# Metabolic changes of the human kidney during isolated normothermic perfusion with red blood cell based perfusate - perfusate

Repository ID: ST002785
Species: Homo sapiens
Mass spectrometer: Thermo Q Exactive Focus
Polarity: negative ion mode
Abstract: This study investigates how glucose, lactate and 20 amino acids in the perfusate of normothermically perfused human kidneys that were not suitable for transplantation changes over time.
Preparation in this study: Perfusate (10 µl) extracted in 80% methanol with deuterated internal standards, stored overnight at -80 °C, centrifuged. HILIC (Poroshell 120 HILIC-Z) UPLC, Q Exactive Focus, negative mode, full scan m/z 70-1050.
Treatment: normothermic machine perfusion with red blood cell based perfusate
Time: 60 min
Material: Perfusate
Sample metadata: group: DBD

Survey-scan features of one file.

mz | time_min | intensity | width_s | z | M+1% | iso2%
425.102 | 0.32 | 3.9e4 | 2 | - | - | -
129.019 | 0.32 | 3.9e4 | 4 | - | - | -
175.076 | 0.32 | 3.8e4 | 2 | - | - | -
241.051 | 0.32 | 3.7e4 | 2 | - | - | -
109.029 | 0.32 | 3.5e4 | 3 | - | - | -
207.066 | 0.32 | 3.4e4 | 2 | - | - | -
122.025 | 0.32 | 3.3e4 | 4 | - | - | -
368.077 | 0.32 | 3.3e4 | 2 | - | - | -
148.040 | 0.32 | 3.2e4 | 2 | - | - | -
409.108 | 0.32 | 3.1e4 | 2 | - | - | -
97.041 | 0.32 | 3.1e4 | 3 | - | - | -
210.056 | 0.32 | 3.0e4 | 2 | - | - | -
167.071 | 0.32 | 2.9e4 | 2 | - | - | -
145.050 | 0.32 | 4.4e4 | 15 | - | - | -
250.063 | 0.32 | 4.4e4 | 2 | - | - | -
357.937 | 0.33 | 1.2e5 | 9 | 1 | 21 | -
117.019 | 0.33 | 3.9e4 | 16 | - | - | -
196.853 | 0.36 | 5.6e4 | 63 | - | - | -
194.856 | 0.37 | 6.3e4 | 55 | - | - | -
157.006 | 0.38 | 5.2e4 | 82 | - | - | -
196.903 | 0.38 | 9.4e4 | 49 | - | - | -
87.045 | 0.39 | 1.9e5 | 59 | - | - | -
156.921 | 0.39 | 4.6e4 | 27 | - | - | -
151.043 | 0.40 | 4.3e4 | 49 | - | - | -
160.061 | 0.40 | 3.1e4 | 70 | - | - | -
192.911 | 0.42 | 1.1e5 | 47 | - | - | -
96.986 | 0.44 | 8.3e4 | 25 | - | - | -
118.005 | 0.44 | 3.9e4 | 44 | - | - | -
134.080 | 0.44 | 3.4e4 | 69 | - | - | -
171.831 | 0.45 | 4.9e4 | 69 | - | - | -
125.900 | 0.48 | 4.6e4 | 10 | - | - | -
140.986 | 0.50 | 5.6e4 | 24 | - | - | -
276.931 | 0.53 | 4.6e4 | 59 | - | - | -
143.915 | 0.55 | 4.4e4 | 55 | - | - | -
175.124 | 0.62 | 7.3e4 | 78 | - | - | -
125.900 | 0.62 | 4.1e4 | 15 | - | - | -
156.012 | 0.62 | 3.5e4 | 71 | - | - | -
178.963 | 0.65 | 3.0e4 | 64 | - | - | -
304.078 | 0.67 | 3.3e4 | 60 | - | - | -
92.034 | 0.76 | 4.5e4 | 69 | - | - | -
134.865 | 0.80 | 2.1e5 | 51 | - | - | -
160.954 | 0.80 | 7.8e4 | 73 | - | - | -
125.900 | 0.80 | 3.6e4 | 13 | - | - | -
192.078 | 0.83 | 4.4e4 | 72 | - | - | -
159.075 | 0.86 | 7.1e4 | 75 | - | - | -
224.104 | 0.92 | 3.1e4 | 70 | - | - | -
210.088 | 0.92 | 1.5e5 | 73 | - | - | -
163.008 | 0.92 | 3.0e4 | 46 | - | - | -
158.956 | 0.98 | 7.8e4 | 75 | - | - | -
96.986 | 1.01 | 8.7e4 | 25 | - | - | -
125.900 | 1.01 | 3.3e4 | 4 | - | - | -
433.140 | 1.04 | 4.6e4 | 4 | 1 | 32 | -
344.037 | 1.04 | 3.3e4 | 66 | - | - | -
217.878 | 1.05 | 4.8e4 | 58 | - | - | -
156.912 | 1.05 | 3.2e4 | 54 | - | - | -
200.020 | 1.06 | 6.4e4 | 4 | - | - | -
125.900 | 1.07 | 3.5e4 | 4 | - | - | -
371.055 | 1.07 | 5.6e4 | 55 | - | - | -
293.179 | 1.11 | 2.7e5 | 4 | 1 | 14 | 6
337.205 | 1.11 | 5.7e4 | 3 | - | - | -
197.020 | 1.11 | 3.6e4 | 7 | - | - | -
321.210 | 1.11 | 3.2e4 | 4 | - | - | -
315.974 | 1.11 | 6.7e4 | 3 | - | - | -
279.163 | 1.11 | 6.4e4 | 4 | - | - | -
213.022 | 1.11 | 6.4e4 | 4 | - | - | -
246.991 | 1.11 | 3.5e4 | 3 | - | - | -
309.174 | 1.12 | 2.1e5 | 3 | 1 | 15 | -
353.200 | 1.13 | 1.0e5 | 4 | 1 | 15 | -
136.863 | 1.13 | 7.7e4 | 52 | - | - | -
206.929 | 1.13 | 7.0e4 | 4 | - | - | -
210.125 | 1.13 | 3.0e4 | 68 | - | - | -
188.986 | 1.13 | 1.0e5 | 4 | - | - | -
208.926 | 1.14 | 4.3e4 | 4 | - | - | -
183.005 | 1.15 | 4.5e4 | 4 | - | - | -
230.013 | 1.15 | 1.2e5 | 3 | - | - | -
271.984 | 1.15 | 6.7e4 | 4 | - | - | -
397.226 | 1.15 | 4.7e4 | 4 | - | - | -
367.158 | 1.18 | 2.7e5 | 3 | 1 | 19 | -
182.009 | 1.18 | 2.0e5 | 4 | 1 | 8 | -
250.144 | 1.18 | 7.5e4 | 24 | - | - | -
315.136 | 1.18 | 4.2e4 | 4 | - | - | -
289.075 | 1.20 | 1.6e5 | 4 | 1 | 14 | -
140.986 | 1.20 | 5.9e4 | 47 | - | - | -
179.918 | 1.21 | 1.1e5 | 4 | - | - | -
96.986 | 1.21 | 7.3e4 | 4 | - | - | -
369.173 | 1.22 | 2.2e5 | 5 | 1 | 23 | -
178.880 | 1.22 | 1.6e5 | 3 | - | - | -
146.908 | 1.22 | 9.4e4 | 4 | - | - | -
180.878 | 1.22 | 6.9e4 | 3 | - | - | -
181.917 | 1.22 | 5.2e4 | 4 | - | - | -
148.906 | 1.22 | 4.4e4 | 4 | - | - | -
695.310 | 1.23 | 1.4e5 | 17 | 1 | 40 | -
238.077 | 1.24 | 2.7e5 | 5 | 2 | 25 | -
194.093 | 1.24 | 5.4e4 | 73 | - | - | -
120.035 | 1.25 | 6.8e4 | 72 | - | - | -
91.022 | 1.25 | 7.3e4 | 2 | - | - | -
431.087 | 1.26 | 2.5e5 | 6 | 1 | 31 | -
371.120 | 1.26 | 6.0e4 | 15 | - | - | -
241.144 | 1.26 | 4.6e4 | 5 | - | - | -
126.905 | 1.27 | 2.4e5 | 4 | - | - | -
